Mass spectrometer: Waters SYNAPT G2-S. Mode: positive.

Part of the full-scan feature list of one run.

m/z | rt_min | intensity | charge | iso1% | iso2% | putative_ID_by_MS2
315.127 | 4.32 | 1.4e4 | - | - | - |
267.119 | 4.32 | 4.7e3 | - | - | - |
455.181 | 4.32 | 3.9e3 | - | - | - |
155.059 | 4.32 | 3.6e3 | - | - | - |
369.150 | 4.38 | 1.5e6 | 1 | 15 | 2 |
293.146 | 4.38 | 9.7e5 | 1 | 13 | 2 |
271.164 | 4.38 | 4.8e5 | 1 | 13 | 1 | C13H23N2O4+
311.147 | 4.38 | 1.8e5 | 1 | 14 | - |
731.275 | 4.38 | 1.5e5 | - | - | - |
130.050 | 4.38 | 8.7e4 | - | - | - |
254.138 | 4.38 | 5.7e4 | - | - | - |
265.142 | 4.38 | 4.8e4 | - | - | - |
385.123 | 4.38 | 4.6e4 | - | - | - |
129.066 | 4.38 | 4.5e4 | - | - | - |
135.117 | 4.38 | 4.5e4 | 1 | 10 | - |
147.076 | 4.38 | 4.1e4 | - | - | - |
125.096 | 4.38 | 3.0e4 | 1 | 11 | - |
107.085 | 4.38 | 2.9e4 | - | - | - |
153.127 | 4.38 | 2.7e4 | - | - | - |
247.132 | 4.38 | 2.4e4 | - | - | - |
193.120 | 4.38 | 2.2e4 | - | - | - |
283.153 | 4.38 | 2.0e4 | - | - | - |
253.154 | 4.38 | 1.4e4 | - | - | - |
193.061 | 4.38 | 1.0e4 | - | - | - |
328.210 | 4.38 | 9.2e3 | - | - | - |
400.079 | 4.38 | 8.4e3 | 1 | 34 | - |
184.056 | 4.38 | 8.3e3 | - | - | - |
231.137 | 4.38 | 8.2e3 | - | - | - |
229.121 | 4.38 | 7.4e3 | - | - | - |
391.131 | 4.38 | 6.8e3 | - | - | - |
105.070 | 4.38 | 6.7e3 | - | - | - |
118.065 | 4.38 | 6.3e3 | - | - | - |
219.137 | 4.38 | 6.1e3 | - | - | - |
249.147 | 4.38 | 5.8e3 | - | - | - |
163.111 | 4.38 | 4.9e3 | - | - | - |
141.018 | 4.38 | 4.5e3 | - | - | - |
223.131 | 4.38 | 4.2e3 | - | - | - |
431.120 | 4.38 | 4.0e3 | - | - | - |
201.127 | 4.38 | 3.8e3 | - | - | - |
171.080 | 4.38 | 3.6e3 | - | - | - |
159.117 | 4.38 | 3.6e3 | - | - | - |
143.085 | 4.38 | 3.5e3 | - | - | - |
165.127 | 4.38 | 3.4e3 | - | - | - |
145.101 | 4.38 | 3.4e3 | - | - | - |
205.121 | 4.38 | 3.4e3 | - | - | - |
132.080 | 4.38 | 3.0e3 | - | - | - |
133.101 | 4.38 | 2.7e3 | - | - | - |
429.170 | 4.46 | 4.0e4 | 1 | 20 | - |
149.132 | 4.46 | 4.4e3 | - | - | - |
235.131 | 4.46 | 4.0e3 | - | - | - |
147.116 | 4.46 | 3.3e3 | - | - | - |
223.072 | 4.51 | 3.6e3 | - | - | - |
203.108 | 4.57 | 8.5e3 | - | - | - |
450.173 | 4.57 | 7.1e3 | - | - | - |
354.225 | 4.57 | 2.7e3 | - | - | - |
293.135 | 4.57 | 2.7e3 | - | - | - |
369.149 | 4.65 | 3.5e5 | 1 | 15 | - |
311.147 | 4.65 | 2.7e4 | - | - | - |
193.061 | 4.65 | 1.8e4 | - | - | - |
385.121 | 4.65 | 1.6e4 | - | - | - |
286.200 | 4.65 | 1.1e4 | 1 | 16 | - |
391.131 | 4.65 | 1.1e4 | - | - | - |
135.116 | 4.65 | 1.0e4 | - | - | - |
330.225 | 4.65 | 1.0e4 | - | - | - |
184.056 | 4.65 | 8.3e3 | - | - | - |
107.085 | 4.65 | 7.7e3 | - | - | - |
265.141 | 4.65 | 7.2e3 | - | - | - |
193.120 | 4.65 | 6.6e3 | - | - | - |
247.131 | 4.65 | 5.8e3 | - | - | - |
400.079 | 4.65 | 5.6e3 | - | - | - |
431.120 | 4.65 | 5.4e3 | 1 | 21 | - |
291.119 | 4.65 | 5.2e3 | - | - | - |
275.125 | 4.65 | 4.6e3 | - | - | - |
283.152 | 4.65 | 4.3e3 | - | - | - |
401.084 | 4.65 | 3.4e3 | - | - | - |
445.145 | 4.65 | 3.0e3 | 1 | 21 | - |
407.164 | 4.65 | 2.8e3 | - | - | - |
121.064 | 4.79 | 7.2e3 | - | - | - |
163.075 | 4.79 | 3.7e3 | - | - | - |
330.225 | 4.92 | 8.2e4 | - | - | - |
453.192 | 4.92 | 3.9e3 | - | - | - |
303.084 | 4.98 | 1.1e5 | 1 | 15 | 2 |
267.119 | 4.98 | 7.0e4 | 1 | 12 | - |
501.096 | 4.98 | 2.6e4 | 1 | 24 | - |
209.116 | 4.98 | 8.9e3 | - | - | - |
325.066 | 4.98 | 7.4e3 | - | - | - |
449.175 | 4.98 | 6.5e3 | - | - | - |
283.084 | 4.98 | 5.7e3 | - | - | - |
177.054 | 4.98 | 3.9e3 | - | - | - |
191.106 | 4.98 | 3.0e3 | - | - | - |
532.025 | 4.98 | 2.9e3 | - | - | - |
289.101 | 4.98 | 2.8e3 | - | - | - |
385.144 | 5.04 | 2.9e3 | - | - | - |
451.176 | 5.12 | 7.5e3 | - | - | - |
195.911 | 5.12 | 3.2e3 | - | - | - |
286.200 | 5.25 | 2.3e6 | 1 | 14 | 1 |
227.126 | 5.25 | 7.4e4 | - | - | - |
308.181 | 5.25 | 1.3e4 | - | - | - |
249.108 | 5.25 | 1.3e4 | - | - | - |
125.096 | 5.25 | 3.0e3 | - | - | - |
332.241 | 5.39 | 2.0e4 | - | - | - |
407.129 | 5.39 | 5.4e3 | - | - | - |
463.154 | 5.45 | 8.3e4 | - | - | - |
330.226 | 5.45 | 3.5e4 | - | - | - |
151.075 | 5.45 | 3.4e4 | - | - | - |
247.132 | 5.45 | 1.3e4 | - | - | - |
265.141 | 5.45 | 6.3e3 | - | - | - |
123.080 | 5.45 | 3.4e3 | 1 | 10 | - |
137.987 | 5.45 | 3.4e3 | - | - | - |
115.054 | 5.45 | 2.7e3 | - | - | - |
341.119 | 5.51 | 2.8e3 | - | - | - |
425.139 | 5.51 | 2.7e3 | - | - | - |
409.144 | 5.58 | 7.3e3 | - | - | - |
113.963 | 5.58 | 3.0e3 | - | - | - |
371.165 | 5.64 | 7.9e3 | - | - | - |
407.164 | 5.64 | 6.4e3 | - | - | - |
425.177 | 5.64 | 4.4e3 | - | - | - |
286.200 | 5.72 | 4.7e4 | 1 | 18 | - |
276.158 | 5.72 | 2.2e4 | - | - | - |
130.049 | 5.72 | 1.9e4 | - | - | - |
452.188 | 5.72 | 1.1e4 | - | - | - |
125.096 | 5.72 | 5.6e3 | - | - | - |
303.086 | 5.72 | 3.1e3 | - | - | - |
269.135 | 5.72 | 2.7e3 | - | - | - |
267.120 | 5.78 | 2.5e4 | - | - | - |
328.210 | 5.78 | 1.3e4 | - | - | - |
207.101 | 5.78 | 6.0e3 | - | - | - |
271.205 | 5.78 | 5.8e3 | - | - | - |
247.095 | 5.78 | 4.5e3 | - | - | - |
189.090 | 5.78 | 4.1e3 | - | - | - |
454.204 | 5.86 | 2.1e4 | - | - | - |
278.174 | 5.86 | 1.5e4 | - | - | - |
237.184 | 5.86 | 3.0e3 | - | - | - |
450.173 | 5.92 | 5.7e4 | 1 | 22 | - | C22H28NO9+
331.226 | 5.92 | 2.9e4 | - | - | - |
298.200 | 5.92 | 2.3e4 | 1 | 20 | - |
341.119 | 5.92 | 1.9e4 | - | - | - |
295.204 | 5.92 | 1.2e4 | - | - | - |
199.021 | 5.92 | 6.6e3 | - | - | - |
469.201 | 5.92 | 6.2e3 | - | - | - |
274.142 | 5.92 | 4.9e3 | - | - | - |
223.095 | 5.92 | 3.6e3 | - | - | - |
330.226 | 5.98 | 6.9e4 | - | - | - | C17H32NO5+
369.150 | 5.98 | 1.7e4 | - | - | - |
330.170 | 5.98 | 1.1e4 | - | - | - |
372.236 | 5.98 | 7.6e3 | - | - | - |
463.154 | 5.98 | 5.6e3 | - | - | - |
229.142 | 5.98 | 4.0e3 | - | - | - |
247.132 | 5.98 | 3.5e3 | - | - | - |
356.241 | 5.98 | 3.5e3 | - | - | - |
201.127 | 5.98 | 2.7e3 | - | - | - |
478.167 | 6.06 | 1.5e4 | - | - | - |
501.226 | 6.06 | 8.9e3 | - | - | - |
455.221 | 6.06 | 6.5e3 | 1 | 25 | - |
221.152 | 6.06 | 5.1e3 | - | - | - |
401.176 | 6.06 | 4.6e3 | - | - | - |
363.176 | 6.06 | 4.5e3 | - | - | - |
203.142 | 6.06 | 3.7e3 | - | - | - |
427.154 | 6.06 | 2.6e3 | - | - | - |
310.200 | 6.12 | 2.0e6 | 1 | 17 | - |
312.215 | 6.12 | 4.7e5 | 1 | 16 | 2 |
464.189 | 6.12 | 4.7e5 | 1 | 21 | 4 | C23H30NO9+
347.220 | 6.12 | 1.0e5 | - | - | - |
563.242 | 6.12 | 5.6e4 | - | - | - |
251.127 | 6.12 | 4.9e4 | 1 | 14 | - |
329.210 | 6.12 | 4.8e4 | - | - | - |
145.064 | 6.12 | 3.9e4 | - | - | - |
455.186 | 6.12 | 1.7e4 | 1 | 25 | - |
247.093 | 6.12 | 1.6e4 | - | - | - |
249.111 | 6.12 | 1.0e4 | - | - | - |
349.235 | 6.12 | 1.0e4 | 1 | 23 | - |
271.204 | 6.12 | 9.9e3 | - | - | - |
115.054 | 6.12 | 9.3e3 | - | - | - |
507.254 | 6.12 | 9.0e3 | - | - | - |
207.101 | 6.12 | 8.5e3 | - | - | - |
489.245 | 6.12 | 7.7e3 | - | - | - |
157.049 | 6.12 | 7.7e3 | - | - | - |
332.229 | 6.12 | 7.5e3 | - | - | - |
163.075 | 6.12 | 6.9e3 | - | - | - |
273.108 | 6.12 | 6.4e3 | - | - | - |
332.182 | 6.12 | 6.4e3 | - | - | - |
161.096 | 6.12 | 6.3e3 | - | - | - |
117.070 | 6.12 | 6.1e3 | - | - | - |
147.080 | 6.12 | 6.1e3 | - | - | - |
453.207 | 6.12 | 5.8e3 | - | - | - |
159.116 | 6.12 | 5.4e3 | - | - | - |
131.085 | 6.12 | 5.2e3 | - | - | - |
119.085 | 6.12 | 4.7e3 | - | - | - |
287.200 | 6.12 | 4.6e3 | - | - | - |
269.188 | 6.12 | 4.4e3 | - | - | - |
385.144 | 6.12 | 4.3e3 | - | - | - |
245.115 | 6.12 | 4.0e3 | - | - | - |
105.070 | 6.12 | 4.0e3 | - | - | - |
121.064 | 6.12 | 3.4e3 | - | - | - |
205.121 | 6.12 | 3.4e3 | - | - | - |
128.062 | 6.12 | 2.7e3 | - | - | - |
300.216 | 6.20 | 4.4e6 | 1 | 17 | 2 | C16H30NO4+
139.111 | 6.20 | 3.5e4 | - | - | - |
253.142 | 6.20 | 1.4e4 | - | - | - |
151.111 | 6.20 | 7.5e3 | - | - | - |
